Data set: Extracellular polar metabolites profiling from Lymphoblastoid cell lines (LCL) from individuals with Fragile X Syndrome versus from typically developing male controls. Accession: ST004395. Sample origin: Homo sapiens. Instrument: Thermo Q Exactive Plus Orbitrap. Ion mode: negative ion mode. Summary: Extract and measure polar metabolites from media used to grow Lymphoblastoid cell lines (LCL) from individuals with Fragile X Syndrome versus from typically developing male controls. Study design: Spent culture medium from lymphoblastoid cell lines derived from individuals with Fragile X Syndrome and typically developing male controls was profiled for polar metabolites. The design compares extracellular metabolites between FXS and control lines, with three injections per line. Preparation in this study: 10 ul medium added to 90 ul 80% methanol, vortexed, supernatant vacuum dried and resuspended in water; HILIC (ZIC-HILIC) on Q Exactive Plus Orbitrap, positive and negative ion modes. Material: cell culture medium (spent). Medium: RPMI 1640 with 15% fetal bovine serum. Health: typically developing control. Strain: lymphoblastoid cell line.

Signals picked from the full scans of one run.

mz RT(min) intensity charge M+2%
149.046 5.58 2.7e5 - -
121.040 5.58 2.6e5 - -
126.019 5.58 2.5e5 - -
108.019 5.58 2.5e5 - -
217.083 5.58 2.3e5 - -
119.034 5.58 2.3e5 - -
119.024 5.58 2.1e5 - -
181.954 5.58 1.9e5 - -
223.073 5.58 1.2e5 - -
110.023 5.58 1.2e5 - -
257.116 5.58 1.0e5 - -
278.116 5.58 9.0e4 - -
340.203 5.58 8.1e4 - -
285.111 5.58 6.3e4 - -
270.111 5.58 6.2e4 - -
268.998 5.58 6.1e4 - -
262.084 5.58 5.4e4 - -
430.084 5.58 4.5e5 - -
466.074 5.58 1.0e5 - -
225.089 5.60 2.7e5 - -
184.062 5.60 2.6e5 - -
173.046 5.60 2.2e5 - -
129.054 5.60 1.7e5 - -
319.598 5.60 1.6e5 - -
581.109 5.60 1.6e5 1 -
341.196 5.60 1.0e5 - -
243.955 5.60 8.2e4 - -
639.196 5.60 8.0e4 - -
238.073 5.60 7.3e4 - -
241.121 5.60 6.3e4 - -
97.058 5.63 2.4e5 - -
84.044 5.63 2.0e5 - -
312.998 5.63 1.8e5 - -
265.148 5.63 1.6e5 - -
87.044 5.63 1.6e5 - -
247.993 5.63 7.4e4 - -
247.082 5.63 6.0e4 - -
258.081 5.65 4.2e5 - -
183.970 5.65 2.2e5 - -
267.073 5.65 1.6e5 - -
82.953 5.65 1.4e5 - -
248.581 5.65 1.3e5 - -
231.006 5.65 9.6e4 - -
309.174 5.65 8.0e4 - -
408.090 5.66 1.1e5 1 -
227.951 5.66 5.7e4 - -
280.063 5.67 4.5e5 - -
326.188 5.67 2.2e5 - -
339.123 5.67 2.0e5 - -
295.034 5.67 1.5e5 - -
431.088 5.67 1.4e5 - -
227.948 5.67 1.2e5 - -
226.969 5.67 1.0e5 - -
311.050 5.67 8.8e4 - -
269.249 5.67 8.7e4 - -
468.069 5.67 8.6e4 - -
279.111 5.67 8.4e4 - -
617.099 5.67 8.2e4 - -
287.150 5.67 8.0e4 - -
314.993 5.67 7.6e4 - -
336.132 5.67 7.6e4 - -
103.039 5.70 3.3e5 - -
205.159 5.70 2.2e5 - -
180.988 5.70 1.8e5 - -
248.007 5.70 8.9e4 - -
559.114 5.70 8.4e4 - -
97.057 5.72 1.9e5 - -
245.945 5.72 1.2e5 - -
317.102 5.72 1.1e5 - -
411.127 5.72 8.2e4 - -
294.120 5.72 8.1e4 - -
269.050 5.72 7.6e4 - -
287.127 5.72 7.2e4 - -
320.137 5.72 6.7e4 - -
446.059 5.72 6.3e4 - -
128.048 5.75 3.7e5 - -
283.068 5.75 1.7e5 - -
340.000 5.75 8.8e4 - -
273.110 5.75 8.0e4 - -
281.064 5.75 7.2e4 - -
442.040 5.75 7.0e4 - -
125.035 5.77 3.6e5 - -
111.055 5.77 2.6e5 - -
120.019 5.77 2.1e5 - -
333.006 5.77 1.8e5 - -
204.017 5.77 1.2e5 - -
310.097 5.77 7.7e4 1 -
230.067 5.77 7.6e4 - -
226.084 5.77 7.4e4 - -
241.072 5.77 6.2e4 - -
237.871 5.77 6.0e4 - -
256.095 5.77 5.8e4 - -
412.132 5.77 5.7e4 - -
309.122 5.77 5.7e4 - -
539.070 5.77 5.3e4 - -
131.083 5.79 1.1e5 - -
130.094 5.79 1.1e5 - -
240.063 5.79 6.5e4 - -
388.045 5.79 5.8e4 - -
283.059 5.79 4.7e4 - -
165.076 5.82 2.9e5 - -
128.060 5.82 1.3e5 - -
178.072 5.82 1.2e5 - -
335.059 5.82 9.0e4 - -
267.953 5.82 7.9e4 - -
484.031 5.82 5.5e4 - -
116.070 5.84 2.6e5 - -
220.083 5.84 7.0e4 - -
295.055 5.84 6.4e4 - -
172.062 5.86 3.7e5 - -
144.056 5.86 3.0e5 - -
146.071 5.86 2.9e5 - -
190.073 5.86 2.6e5 - -
213.089 5.86 2.6e5 - -
146.035 5.86 2.4e5 - -
158.046 5.86 2.2e5 - -
214.073 5.86 2.2e5 - -
183.067 5.86 2.1e5 - -
108.055 5.86 2.0e5 - -
212.094 5.86 1.8e5 - -
185.082 5.86 1.8e5 - -
89.013 5.86 1.8e5 - -
196.062 5.86 1.7e5 - -
200.093 5.86 1.6e5 - -
119.060 5.86 1.6e5 - -
160.062 5.86 1.5e5 - -
158.035 5.86 1.3e5 - -
135.067 5.86 1.3e5 - -
158.071 5.86 1.3e5 - -
169.051 5.86 1.2e5 - -
116.049 5.86 1.0e5 - -
188.093 5.86 9.8e4 - -
269.116 5.86 9.6e4 - -
190.009 5.86 8.9e4 - -
226.952 5.86 8.8e4 - -
115.029 5.86 8.7e4 - -
203.057 5.86 8.0e4 - -
218.104 5.86 7.6e4 - -
119.043 5.86 7.4e4 - -
335.002 5.86 7.3e4 - -
92.032 5.86 6.7e4 - -
192.077 5.86 6.4e4 - -
135.894 5.86 6.3e4 - -
226.109 5.86 6.2e4 - -
231.006 5.86 5.8e4 - -
189.088 5.86 5.2e4 - -
505.133 5.86 4.9e4 1 -
221.067 5.86 4.8e4 - -
259.095 5.86 4.8e4 - -
239.059 5.89 2.9e5 - -
354.107 5.89 1.8e5 1 -
302.000 5.89 1.8e5 - -
176.046 5.89 9.1e4 - -
101.932 5.89 7.8e4 - -
172.051 5.89 7.8e4 - -
217.073 5.89 6.1e4 - -
240.100 5.89 5.0e4 - -
221.154 5.89 4.8e4 - -
100.039 5.91 2.2e5 - -
176.001 5.91 1.4e5 - -
299.068 5.91 1.4e5 1 -
229.007 5.91 1.2e5 - -
277.013 5.91 8.0e4 - -
247.969 5.91 7.8e4 - -
94.037 5.91 5.9e4 - -
110.999 5.91 5.8e4 - -
140.071 5.91 5.4e4 - -
117.019 5.93 2.6e5 - -
114.018 5.93 1.9e5 - -
74.023 5.93 1.7e5 - -
137.046 5.93 1.0e5 - -
97.003 5.93 7.5e4 - -
116.920 5.93 7.5e4 - -
116.034 5.93 7.4e4 - -
115.050 5.93 7.3e4 - -
132.922 5.93 7.2e4 - -
203.979 5.93 7.0e4 - -
79.956 5.93 6.4e4 - -
95.060 5.93 6.3e4 - -
319.077 5.94 7.1e4 - -
429.154 5.94 5.0e4 1 -
209.968 5.96 1.1e5 - -
170.046 5.96 7.8e4 - -
219.175 5.96 6.3e4 - -
134.912 5.96 6.1e4 - -
132.039 5.96 5.7e4 - -
135.044 5.96 5.6e4 - -
233.021 5.96 8.0e4 - -
129.018 5.98 2.8e5 - -
225.064 5.98 2.1e5 1 -
144.044 5.98 1.6e5 - -
99.007 5.98 1.4e5 - -
158.060 5.98 1.1e5 - -
316.890 5.98 5.1e4 - -
197.045 5.98 5.0e4 - -
265.057 5.99 5.7e4 - -
174.016 6.01 1.0e5 - -
245.971 6.01 6.0e4 - -
128.030 6.01 6.0e4 - -
288.966 6.03 3.8e5 1 -
